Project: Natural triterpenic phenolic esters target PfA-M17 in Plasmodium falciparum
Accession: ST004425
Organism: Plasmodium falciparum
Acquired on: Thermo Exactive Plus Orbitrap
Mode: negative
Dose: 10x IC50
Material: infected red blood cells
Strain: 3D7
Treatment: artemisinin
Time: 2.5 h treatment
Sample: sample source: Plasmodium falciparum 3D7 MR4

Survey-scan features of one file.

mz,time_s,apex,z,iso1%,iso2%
609.084,624,5.2e5,1,16,-
158.025,624,3.9e6,2,10,-
343.040,624,2.4e6,1,10,-
212.129,624,1.0e6,1,11,-
523.082,624,9.7e5,1,15,-
290.197,624,8.9e5,1,15,-
237.091,624,8.8e5,1,8,-
359.291,624,8.4e5,1,21,-
344.243,624,8.0e5,1,17,50
210.149,624,7.6e5,1,17,-
285.218,624,7.3e5,1,18,-
254.176,624,5.3e5,1,14,-
579.102,624,5.1e5,1,16,-
201.025,625,3.2e6,-,-,-
345.239,625,2.1e6,1,19,-
136.076,625,8.6e5,1,8,-
240.160,625,6.3e5,1,13,-
335.246,625,5.5e5,1,17,29
321.194,625,1.8e6,1,16,32
116.928,625,7.8e5,-,-,-
174.898,625,7.6e5,-,-,-
172.900,625,7.3e5,-,-,-
201.025,628,4.0e6,1,7,15
483.183,628,1.6e6,1,17,2
234.975,628,1.0e6,1,8,39
299.005,628,2.1e6,1,9,-
283.028,628,9.9e5,1,6,16
202.987,628,7.0e5,-,-,-
245.034,628,6.0e5,-,-,-
202.026,628,5.1e5,1,18,9
218.139,631,1.6e6,-,-,-
145.050,631,1.3e6,-,-,-
199.001,631,1.2e6,1,5,-
200.165,631,1.1e6,-,-,-
130.944,631,5.6e5,-,-,-
248.032,632,2.2e6,-,-,-
145.050,633,1.4e6,1,8,-
248.032,634,3.4e6,1,9,1
218.139,635,2.0e6,-,-,-
205.028,636,9.4e5,1,8,5
223.019,638,1.7e6,-,-,-
200.165,638,1.4e6,-,-,-
223.019,641,1.6e6,-,-,-
129.055,641,6.3e5,1,6,-
223.019,646,1.4e6,-,-,-
226.144,650,1.7e6,1,14,-
245.113,650,9.5e5,1,10,-
223.019,654,1.4e6,-,-,-
218.139,656,2.4e6,-,-,-
200.165,656,1.7e6,-,-,-
485.134,656,6.3e5,1,19,-
390.285,657,5.1e5,1,21,-
117.019,659,2.5e6,-,-,-
199.022,660,1.4e6,-,-,-
199.022,662,2.8e6,1,7,-
119.023,662,5.7e5,-,-,-
118.022,663,3.2e6,1,1,-
257.027,663,2.3e6,1,9,2
219.086,669,8.8e5,-,-,-
372.140,669,5.8e5,1,19,-
117.055,669,8.0e5,1,6,-
200.165,673,2.1e6,-,-,-
217.107,674,1.1e6,-,-,-
200.165,676,2.2e6,-,-,-
209.058,677,1.1e6,-,-,-
178.080,679,5.4e5,-,-,-
195.033,682,3.7e6,1,6,5
129.055,683,2.1e6,1,7,-
209.058,683,1.6e6,-,-,-
173.081,685,3.0e6,-,-,-
129.055,685,2.5e6,1,6,-
429.369,685,6.5e5,1,28,-
276.198,686,5.1e6,1,14,1
296.183,686,2.2e6,-,-,-
275.201,686,1.2e6,1,14,58
116.928,686,5.4e5,-,-,-
390.285,686,8.7e5,1,22,-
218.139,688,2.7e6,-,-,-
122.024,689,3.0e6,1,7,-
218.103,689,9.1e5,-,-,-
217.002,690,2.2e6,-,-,-
388.270,690,1.6e6,1,24,-
123.021,691,5.1e5,-,-,-
218.139,693,2.9e6,-,-,-
159.066,693,2.2e6,1,7,-
218.103,693,1.9e6,1,10,-
218.139,699,3.9e6,-,-,-
324.215,700,5.7e5,-,-,-
155.032,700,5.2e5,-,-,-
344.280,700,7.2e5,-,-,-
209.058,701,3.6e6,-,-,-
234.106,701,2.3e6,-,-,-
251.051,701,1.4e6,1,10,-
245.034,701,1.3e6,-,-,-
242.175,701,9.5e5,-,-,-
219.087,701,1.9e6,1,12,-
131.035,703,1.2e6,-,-,-
279.082,703,1.1e6,-,-,-
262.165,706,1.3e6,1,13,-
275.088,707,5.8e5,1,11,-
209.058,708,3.9e6,1,9,32
359.156,708,8.2e5,1,16,-
262.129,708,1.4e6,-,-,-
273.065,710,7.4e5,-,-,-
247.118,710,7.1e5,-,-,-
283.054,710,6.3e5,1,10,-
243.061,711,6.3e5,1,10,-
208.074,711,6.2e5,-,-,-
277.128,712,8.5e5,-,-,-
213.074,712,5.0e5,-,-,-
346.125,714,5.4e5,1,14,-
490.178,715,7.5e5,1,24,-
488.235,716,3.9e6,1,20,3
229.046,716,1.4e6,1,10,-
269.038,716,7.5e5,1,9,-
304.078,718,1.6e6,1,12,-
290.160,720,8.9e5,-,-,-
230.175,721,1.8e6,-,-,-
132.030,721,2.3e6,-,-,-
359.156,721,7.8e5,1,17,-
131.035,722,1.4e6,1,6,-
318.093,723,1.2e6,1,12,-
275.088,723,2.8e6,1,11,-
175.031,725,7.8e5,-,-,-
285.070,725,8.1e5,1,11,-
158.009,726,7.3e5,-,-,-
176.032,726,6.1e5,-,-,-
257.038,726,1.6e6,1,7,-
373.060,726,1.2e6,1,11,-
161.045,726,7.0e5,1,9,-
363.034,727,1.2e6,1,12,-
121.029,729,2.3e6,1,8,-
147.029,729,9.3e5,1,7,-
304.078,730,8.3e5,-,-,-
361.099,731,7.0e5,1,14,-
261.072,732,2.0e6,1,9,-
232.118,733,3.4e6,-,-,-
260.150,733,2.9e6,1,13,-
263.149,733,2.5e6,1,15,-
217.107,733,2.1e6,-,-,-
216.160,733,2.0e6,1,12,-
235.118,733,1.9e6,-,-,-
245.139,733,1.3e6,1,15,-
373.306,733,1.1e6,1,21,-
194.095,733,6.5e5,-,-,-
228.160,733,5.4e5,-,-,-
158.118,733,2.3e6,1,10,-
172.097,733,2.2e6,1,8,-
228.196,733,1.1e6,1,15,-
149.062,733,1.1e6,-,-,-
251.050,733,1.1e6,-,-,-
174.113,733,7.7e5,1,8,-
185.022,733,5.1e5,-,-,-
356.102,735,2.5e6,1,15,5
234.134,735,9.7e5,-,-,-
332.058,735,8.7e5,1,10,30
332.145,735,8.1e5,1,15,-
384.134,735,6.4e5,1,15,-
375.115,735,5.0e5,1,16,-
133.014,736,2.7e6,-,-,-
358.125,736,6.6e5,1,16,-
152.071,737,1.5e6,1,9,-
270.170,737,9.0e5,-,-,-
317.244,738,8.0e5,1,21,-
191.092,738,4.3e6,-,-,-
115.003,738,2.1e6,-,-,-
472.167,738,7.0e5,1,19,-
247.056,739,3.8e6,1,10,2
247.174,739,1.0e6,1,6,-
269.038,739,5.2e5,1,9,-
134.017,740,3.3e6,-,-,-
200.165,740,2.5e6,-,-,-
229.046,740,6.1e5,-,-,-
141.017,741,3.7e6,-,-,-
135.018,741,1.3e6,1,5,-
275.021,744,2.4e6,1,9,2
215.017,744,2.2e6,1,6,-
289.017,744,1.4e6,1,11,-
274.025,744,6.2e5,-,-,-
267.035,744,5.6e5,-,-,-
243.048,744,1.8e6,-,-,-
261.054,747,5.2e5,1,10,-
129.019,748,3.2e6,1,6,-
182.045,749,4.0e6,-,-,-
200.165,749,3.5e6,-,-,-
219.142,749,9.6e5,-,-,-
443.123,749,7.6e5,1,21,-
158.118,751,2.0e6,-,-,-
145.050,751,9.2e5,1,8,-
200.165,752,4.0e6,-,-,-
197.079,752,3.6e6,-,-,-
123.032,752,2.4e6,1,7,-
264.048,752,1.0e6,1,13,-
114.092,752,5.7e5,-,-,-
365.098,752,5.0e5,1,15,-
141.055,752,1.6e6,-,-,-
229.191,752,1.4e6,-,-,-
289.212,754,1.7e6,-,-,-
191.096,754,5.1e5,-,-,-
177.022,755,1.0e6,1,6,-
236.023,755,8.2e5,-,-,-
200.165,756,4.6e6,-,-,-
161.081,756,5.1e5,-,-,-
152.071,756,1.2e6,1,9,-
273.095,756,5.9e5,1,14,-
302.098,757,2.4e6,1,12,-
210.149,759,5.2e5,-,-,-
173.129,759,5.1e5,-,-,-
200.165,760,4.9e6,1,12,-
197.079,760,3.8e6,-,-,-
296.183,760,1.0e6,1,15,-
240.160,760,8.5e5,1,16,-
275.201,760,5.0e5,1,13,-
160.025,763,3.9e6,-,-,-
223.019,764,5.9e5,-,-,-
236.023,764,1.0e6,1,8,-
440.250,764,5.9e5,1,23,-
174.040,765,2.9e6,1,7,-
362.120,765,6.1e5,1,15,-
156.102,767,6.3e5,-,-,-
177.076,767,3.7e6,-,-,-
131.071,767,7.2e5,1,7,-
245.113,768,1.6e6,1,9,-
343.075,768,8.3e5,1,13,-
523.151,768,6.9e5,1,23,-
145.050,768,9.7e5,1,9,-
261.055,771,1.0e6,1,10,-
341.244,773,6.8e5,1,20,-
257.077,773,6.5e5,1,11,-
245.194,773,6.3e5,-,-,-
243.061,774,2.0e6,1,10,-
259.129,774,8.6e5,1,13,-
244.191,775,4.3e6,-,-,-
218.139,775,4.1e6,-,-,-
335.210,775,5.0e5,-,-,-
145.014,776,2.3e6,-,-,-
280.131,776,6.2e5,1,14,32
147.066,777,1.1e6,1,8,-
268.191,777,6.0e5,1,18,-
256.191,778,1.2e6,1,15,-
115.040,778,8.3e5,-,-,-
332.207,778,5.9e5,1,18,-
117.055,778,1.7e6,1,7,-
313.017,779,7.3e5,-,-,-
376.135,780,2.5e6,1,15,2
218.066,780,1.8e6,1,9,-
202.108,780,1.7e6,-,-,-
166.996,780,1.6e6,1,6,-
262.129,780,9.8e5,-,-,-
232.046,781,2.1e6,1,9,-
143.071,781,1.1e6,-,-,-
157.050,781,9.8e5,1,7,-
349.026,781,5.4e5,1,12,-
245.077,781,2.0e6,1,11,-
306.066,784,4.2e6,2,27,-
917.218,785,3.7e6,2,82,-
141.017,785,1.9e6,-,-,-
246.061,787,7.0e5,1,10,-
633.124,788,1.1e6,1,23,8
228.196,789,4.1e6,-,-,-
218.139,789,3.0e6,-,-,-
202.108,789,1.7e6,-,-,-
160.025,789,1.0e6,1,6,-
233.102,790,4.3e6,-,-,-
275.088,790,2.3e6,1,12,-
554.122,790,1.5e6,1,20,8
290.160,790,6.9e5,1,14,-
141.092,790,5.3e5,-,-,-
359.254,791,1.2e6,-,-,-
233.102,792,4.4e6,-,-,-
289.221,792,8.6e5,-,-,-
238.084,792,6.0e5,1,10,35
159.066,792,3.5e6,1,9,-
143.071,792,2.6e6,1,8,-
177.076,794,1.7e6,-,-,-
145.050,794,1.6e6,1,8,-
197.079,794,1.4e6,-,-,-
217.107,794,1.3e6,-,-,-
187.097,794,8.8e5,1,10,-
263.149,794,8.5e5,-,-,-
112.985,794,7.3e5,-,-,-
158.082,794,5.8e5,1,9,-
360.047,794,5.6e5,1,11,-
141.017,794,4.1e6,-,-,-
218.139,794,3.2e6,-,-,-
258.207,794,3.2e6,-,-,-
129.019,794,2.8e6,-,-,-
276.198,794,1.1e6,1,13,-
200.165,794,1.0e6,-,-,-
235.118,794,9.1e5,-,-,-
158.118,794,8.1e5,-,-,-
260.149,794,7.8e5,-,-,-
265.082,796,2.2e6,1,13,-
233.102,797,4.0e6,-,-,-
129.019,797,3.7e6,1,5,-
473.133,797,8.7e5,1,20,-
364.081,797,8.6e5,1,13,-
376.042,797,6.2e5,1,11,-
149.062,797,5.6e5,-,-,-
154.087,797,5.2e5,-,-,-
219.087,798,6.7e5,-,-,-
382.099,800,2.8e6,1,13,-
217.002,800,7.0e5,-,-,-
191.087,800,1.0e6,1,10,-
316.150,800,7.8e5,1,14,-
280.131,801,7.7e5,1,14,35
289.217,801,6.5e5,1,20,64
387.322,801,5.0e5,1,23,-
290.214,802,2.8e6,1,15,5
244.155,802,2.8e6,1,13,-
161.081,803,5.2e6,1,7,-
332.207,803,6.2e5,-,-,-
205.035,803,9.9e5,1,7,-
190.054,804,2.8e6,1,5,3
402.010,807,5.1e6,1,11,2
143.071,807,2.6e6,-,-,-
111.008,807,5.5e5,-,-,-
242.212,807,2.7e6,1,16,-
336.050,807,6.9e5,1,9,-
218.139,808,3.3e6,-,-,-
274.165,808,1.7e6,-,-,-
304.176,808,1.5e6,1,16,-
156.102,808,7.6e5,1,11,-
217.015,808,7.0e5,-,-,-
129.055,808,5.8e5,-,-,-
115.003,809,2.0e6,1,5,-
386.015,810,6.1e5,1,7,-
143.071,811,4.1e6,1,9,-
141.055,811,5.2e5,1,9,-
218.139,812,3.1e6,-,-,-
450.980,812,5.8e5,-,-,-
429.019,813,9.5e5,1,9,-
288.181,813,5.6e5,1,17,-
230.175,814,2.0e6,-,-,-
248.023,814,1.6e6,-,-,-
435.118,814,1.4e6,1,16,5
443.123,814,6.7e5,1,18,-
232.155,815,4.0e6,1,13,-
228.160,815,6.4e5,1,14,-
399.009,815,1.7e6,1,9,3
376.081,815,5.4e5,-,-,-
131.071,816,2.8e6,1,6,-
604.068,816,4.8e6,1,17,-
368.998,816,4.5e6,1,8,2
678.983,816,8.2e5,-,-,-
905.041,816,5.7e5,1,24,-
202.035,817,2.1e6,1,8,-
524.980,817,2.1e6,1,11,-
751.038,817,1.2e6,1,19,-
461.009,817,7.2e5,-,-,-
246.016,817,5.4e5,-,-,-
308.977,817,1.3e6,1,5,-
377.084,817,1.1e6,1,15,-
377.012,817,8.3e5,-,-,-
288.996,817,5.1e5,-,-,-
544.962,818,7.5e5,-,-,-
741.010,819,4.6e6,1,15,6
690.915,819,1.9e6,1,11,-
210.981,819,1.2e6,-,-,-
916.973,819,9.4e5,1,28,-
374.877,819,8.1e5,-,-,-
546.941,819,8.0e5,-,-,-
450.980,819,7.6e5,1,10,-
780.031,819,5.3e5,-,-,-
290.967,819,1.4e6,-,-,-
712.875,819,1.1e6,1,10,-
866.878,819,5.1e5,-,-,-
174.952,820,3.3e6,-,-,-
200.952,820,1.7e6,-,-,-
302.533,820,1.5e6,2,22,-
174.962,820,1.1e6,-,-,-
161.081,820,8.0e5,-,-,-
466.930,820,7.6e5,-,-,-
174.933,820,7.1e5,-,-,-
897.892,820,6.2e5,-,-,-
782.036,821,1.3e6,1,21,7
324.050,821,6.9e5,-,-,-
186.935,821,5.5e5,-,-,-
534.869,821,8.0e5,-,-,-
791.330,821,7.5e5,2,126,-
614.865,822,4.1e6,1,8,-
855.403,822,9.3e5,1,22,-
915.354,822,9.2e5,1,19,-
174.627,822,8.1e5,-,-,-
703.348,822,8.0e5,-,-,-
214.968,822,5.1e5,-,-,-
918.405,822,5.0e5,-,-,-
127.585,823,2.3e6,-,-,-
358.905,823,2.1e6,-,-,-
966.791,823,1.4e6,1,18,-
201.412,823,1.1e6,-,-,-
943.385,823,9.2e5,1,23,-
651.409,823,7.3e5,1,12,-
357.909,823,5.7e5,-,-,-
986.903,823,5.2e5,-,-,-
879.312,823,5.0e5,-,-,-
200.952,823,2.1e6,-,-,-
298.069,823,1.7e6,-,-,-
641.320,823,6.9e5,-,-,-
189.076,823,6.3e5,-,-,-
